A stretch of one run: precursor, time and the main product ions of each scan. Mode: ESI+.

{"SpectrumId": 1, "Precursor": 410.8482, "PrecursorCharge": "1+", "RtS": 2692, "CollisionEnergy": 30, "mz_array": [122.9250, 91.5901, 91.5963, 139.9148, 228.6450, 205.5891, 386.4914, 308.6301, 185.1186, 141.4607, 53.6705, 97.6947, 55.6073, 52.5541], "intensity_array": [100.0, 21.9, 15.7, 15.6, 9.7, 8.4, 8.1, 7.6, 7.4, 7.0, 6.9, 6.8, 6.6, 6.3]}

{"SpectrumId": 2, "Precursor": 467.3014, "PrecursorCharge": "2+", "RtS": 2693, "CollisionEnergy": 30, "mz_array": [89.0607, 133.0865, 91.5919, 149.1172, 243.4664, 177.1124, 861.9944, 358.1682, 128.0152, 248.7221, 80.2593, 151.9374, 105.8480], "intensity_array": [100.0, 84.0, 29.6, 19.4, 18.5, 17.0, 15.6, 13.8, 12.6, 12.6, 12.4, 12.1, 11.3]}

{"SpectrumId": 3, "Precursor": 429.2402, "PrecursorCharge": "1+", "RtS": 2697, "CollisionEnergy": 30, "mz_array": [327.0761, 122.9250, 241.7385, 205.2319, 188.0598, 67.0126, 69.9582], "intensity_array": [100.0, 73.0, 67.8, 65.8, 64.8, 55.6, 54.3]}

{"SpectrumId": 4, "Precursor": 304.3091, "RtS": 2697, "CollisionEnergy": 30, "mz_array": [111.1174, 69.0707, 112.1207, 199.1697, 71.0499], "intensity_array": [100.0, 27.9, 8.9, 7.3, 2.2]}

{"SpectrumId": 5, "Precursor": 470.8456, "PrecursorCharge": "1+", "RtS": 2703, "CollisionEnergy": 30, "mz_array": [338.8029, 192.0121, 167.8261, 377.9592, 353.1185, 65.0405, 125.8281, 71.0035], "intensity_array": [100.0, 48.6, 48.0, 46.4, 44.0, 41.1, 39.9, 39.7]}

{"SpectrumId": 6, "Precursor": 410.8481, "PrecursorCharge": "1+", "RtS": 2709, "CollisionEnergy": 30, "mz_array": [122.9251, 139.9153, 91.5903, 91.5957, 234.6576, 288.4621, 58.6058, 63.2212, 133.5695, 82.4867], "intensity_array": [100.0, 26.1, 17.6, 17.0, 10.1, 8.5, 7.7, 7.2, 6.9, 6.6]}

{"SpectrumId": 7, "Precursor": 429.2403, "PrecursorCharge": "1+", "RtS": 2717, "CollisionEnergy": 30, "mz_array": [122.9246, 327.0802, 124.9229, 139.9141, 153.0649, 103.8578, 68.9348, 59.9574], "intensity_array": [100.0, 73.0, 63.4, 57.4, 47.6, 44.5, 41.5, 38.2]}

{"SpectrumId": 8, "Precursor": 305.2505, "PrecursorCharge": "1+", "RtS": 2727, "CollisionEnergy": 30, "mz_array": [111.1174, 69.0707, 112.1207, 199.1697, 70.0740, 200.1730, 71.0499], "intensity_array": [100.0, 30.6, 22.3, 6.2, 4.0, 2.6, 2.1]}

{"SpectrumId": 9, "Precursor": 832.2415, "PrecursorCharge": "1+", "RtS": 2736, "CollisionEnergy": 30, "mz_array": [299.0625, 355.0701, 239.0949, 359.0288, 91.0577, 285.0098, 822.2269, 167.0555, 357.9371, 305.3556, 351.8004, 149.1246, 212.1084, 96.0044, 82.9964], "intensity_array": [100.0, 77.1, 72.4, 54.8, 54.5, 53.6, 43.2, 42.2, 38.3, 38.1, 35.9, 35.8, 35.1, 34.0, 28.2]}

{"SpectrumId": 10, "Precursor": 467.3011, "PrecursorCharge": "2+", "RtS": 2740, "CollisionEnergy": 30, "mz_array": [89.0604, 133.0862, 91.5920, 177.1119, 303.1920, 102.0676, 80.0553, 101.3360, 567.6483, 336.3890, 76.3733, 411.2942, 133.9014, 82.5295, 124.4067, 100.1557, 87.6574, 93.6396, 67.3426], "intensity_array": [100.0, 61.9, 23.6, 14.1, 13.5, 13.2, 12.8, 11.7, 11.6, 11.3, 11.2, 11.0, 10.9, 10.7, 10.1, 9.9, 9.8, 9.3, 8.9]}

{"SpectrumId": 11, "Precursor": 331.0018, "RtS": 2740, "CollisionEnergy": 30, "mz_array": [98.9848, 176.9896, 159.0425, 223.0635, 174.9917, 145.9817, 159.9487, 219.8738, 169.9497, 91.0545, 51.0794, 53.0282], "intensity_array": [100.0, 11.6, 7.0, 6.7, 5.5, 5.2, 5.1, 4.8, 4.4, 4.2, 3.2, 3.1]}

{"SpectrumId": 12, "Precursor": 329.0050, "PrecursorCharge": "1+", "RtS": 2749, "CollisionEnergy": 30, "mz_array": [98.9848, 174.9932, 159.0422, 124.9230, 176.9895], "intensity_array": [100.0, 6.8, 5.4, 3.6, 3.4]}

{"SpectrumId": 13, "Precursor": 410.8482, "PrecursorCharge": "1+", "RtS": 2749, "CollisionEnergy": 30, "mz_array": [122.9251, 139.9150, 109.0271, 190.9135, 154.8107, 83.0896], "intensity_array": [100.0, 21.4, 9.1, 7.8, 7.4, 6.7]}

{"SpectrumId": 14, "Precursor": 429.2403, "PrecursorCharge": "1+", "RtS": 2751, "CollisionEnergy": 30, "mz_array": [122.9256, 139.9152, 124.9225, 290.8785, 100.8658], "intensity_array": [100.0, 98.8, 84.4, 73.6, 65.5]}

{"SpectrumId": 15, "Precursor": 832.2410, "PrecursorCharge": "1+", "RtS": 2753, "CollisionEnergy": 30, "mz_array": [355.0699, 299.0599, 239.0956, 285.0109, 91.0581, 499.8316, 167.0550, 526.8036, 267.1414, 581.5447, 119.9140], "intensity_array": [100.0, 92.2, 81.1, 75.9, 74.9, 58.0, 55.6, 48.8, 47.7, 44.3, 42.7]}

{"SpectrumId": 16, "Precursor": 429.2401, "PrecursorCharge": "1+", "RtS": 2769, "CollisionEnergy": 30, "mz_array": [181.7807, 297.2197, 139.8954, 114.1509, 127.0307, 110.0548, 103.0139, 90.9240], "intensity_array": [100.0, 87.0, 84.5, 84.2, 80.5, 78.6, 77.0, 74.0]}

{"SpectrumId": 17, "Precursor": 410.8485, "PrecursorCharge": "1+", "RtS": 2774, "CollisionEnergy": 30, "mz_array": [122.9252, 139.9151, 206.8851, 137.8923, 166.1064, 75.0146, 123.9266, 55.9025, 62.0828, 61.0503], "intensity_array": [100.0, 25.0, 10.1, 7.5, 7.4, 7.0, 6.8, 6.7, 6.4, 5.9]}

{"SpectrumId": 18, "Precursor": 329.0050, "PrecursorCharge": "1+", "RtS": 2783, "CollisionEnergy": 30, "mz_array": [98.9848, 174.9922, 159.0424, 124.9230, 176.9899], "intensity_array": [100.0, 9.7, 5.6, 4.3, 4.0]}

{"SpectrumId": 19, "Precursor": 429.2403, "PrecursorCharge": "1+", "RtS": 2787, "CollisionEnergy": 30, "mz_array": [139.9145, 122.9250, 272.0923, 53.0420], "intensity_array": [100.0, 92.6, 90.5, 59.2]}

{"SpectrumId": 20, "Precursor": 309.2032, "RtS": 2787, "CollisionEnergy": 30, "mz_array": [149.0238, 101.0603, 90.9771, 309.2046, 139.9145, 119.0241, 69.0709, 112.0880, 62.0638], "intensity_array": [100.0, 95.9, 58.9, 57.5, 53.4, 43.1, 38.0, 35.8, 29.8]}

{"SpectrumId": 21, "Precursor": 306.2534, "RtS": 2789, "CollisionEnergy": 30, "mz_array": [111.1175, 112.1208, 69.0708, 70.0740, 200.1731, 113.1240, 199.1696, 71.0500, 201.1761], "intensity_array": [100.0, 83.2, 40.1, 18.9, 7.7, 7.3, 3.9, 2.4, 2.2]}

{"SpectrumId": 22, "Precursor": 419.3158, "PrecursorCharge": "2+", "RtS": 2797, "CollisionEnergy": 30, "mz_array": [71.0864, 149.0233, 91.5908, 85.1021, 114.8938, 693.1146, 232.0144, 180.0042, 601.7523, 716.4841, 72.0898, 173.2390, 128.2529, 209.7611], "intensity_array": [100.0, 98.8, 57.6, 51.6, 40.8, 24.1, 22.6, 21.6, 20.3, 20.1, 18.7, 18.4, 16.8, 16.7]}

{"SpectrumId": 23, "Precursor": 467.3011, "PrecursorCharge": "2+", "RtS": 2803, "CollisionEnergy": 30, "mz_array": [89.0605, 133.0861, 91.5951, 155.0992, 495.1576, 91.5892, 177.1124, 313.6117, 639.6909, 73.0288, 296.8795, 732.9113, 112.8967, 266.1725, 324.1082, 80.0554, 274.8485, 225.4630, 86.0394, 116.0001], "intensity_array": [100.0, 74.9, 45.0, 23.5, 22.8, 22.6, 22.3, 20.5, 20.0, 18.8, 18.7, 18.2, 17.2, 17.0, 17.0, 15.6, 15.6, 14.7, 14.3, 14.2]}

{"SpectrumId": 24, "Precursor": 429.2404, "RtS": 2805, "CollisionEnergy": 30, "mz_array": [327.0819, 319.8998, 122.9253, 263.7105, 303.2353], "intensity_array": [100.0, 62.5, 62.0, 56.6, 56.1]}

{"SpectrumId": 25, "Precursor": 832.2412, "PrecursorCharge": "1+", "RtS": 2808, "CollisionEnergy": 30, "mz_array": [355.0713, 91.0580, 239.0957, 361.9232, 167.0567, 341.1967, 193.8789, 225.0443, 242.8677, 504.8426, 73.0473, 122.9241], "intensity_array": [100.0, 72.0, 63.1, 49.8, 45.7, 41.8, 39.6, 39.6, 38.4, 38.0, 36.2, 34.1]}

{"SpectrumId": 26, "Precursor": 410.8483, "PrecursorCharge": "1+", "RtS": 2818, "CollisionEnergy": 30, "mz_array": [122.9252, 91.5931, 139.9151, 170.4839, 305.9867, 145.5154, 126.4748, 67.6668, 51.8815, 58.8465], "intensity_array": [100.0, 42.7, 16.1, 10.4, 10.0, 8.6, 8.4, 8.3, 6.7, 6.7]}

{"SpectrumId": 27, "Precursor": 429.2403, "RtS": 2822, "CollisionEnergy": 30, "mz_array": [124.9232, 139.9150, 152.9564, 185.2303, 198.1393, 98.1024, 64.0585], "intensity_array": [100.0, 77.9, 70.6, 68.2, 59.3, 55.5, 51.2]}

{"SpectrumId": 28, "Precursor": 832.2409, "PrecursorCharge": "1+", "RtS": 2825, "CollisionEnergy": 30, "mz_array": [299.0626, 355.0708, 239.0963, 359.0293, 285.0085, 91.0581, 356.0745, 437.0131, 358.7978, 167.0566, 73.9848], "intensity_array": [100.0, 70.7, 67.0, 53.4, 44.4, 34.5, 33.3, 33.1, 32.8, 31.6, 27.6]}

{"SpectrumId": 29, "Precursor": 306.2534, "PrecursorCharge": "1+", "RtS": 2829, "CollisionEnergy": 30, "mz_array": [111.1174, 112.1208, 69.0708, 70.0741, 113.1241, 200.1731, 199.1698, 71.0499], "intensity_array": [100.0, 82.8, 37.0, 17.3, 8.5, 7.4, 3.7, 2.4]}

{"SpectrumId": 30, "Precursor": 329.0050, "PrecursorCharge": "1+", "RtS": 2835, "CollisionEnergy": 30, "mz_array": [98.9848, 174.9927, 159.0420, 176.9888, 124.9229, 116.9955], "intensity_array": [100.0, 10.5, 6.4, 6.4, 4.1, 2.9]}

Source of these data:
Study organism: Reticulitermes speratus
Mass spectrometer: Q Exactive
Sample: tissue: Queen food; isolate: QF_MT548; organism: Reticulitermes speratus
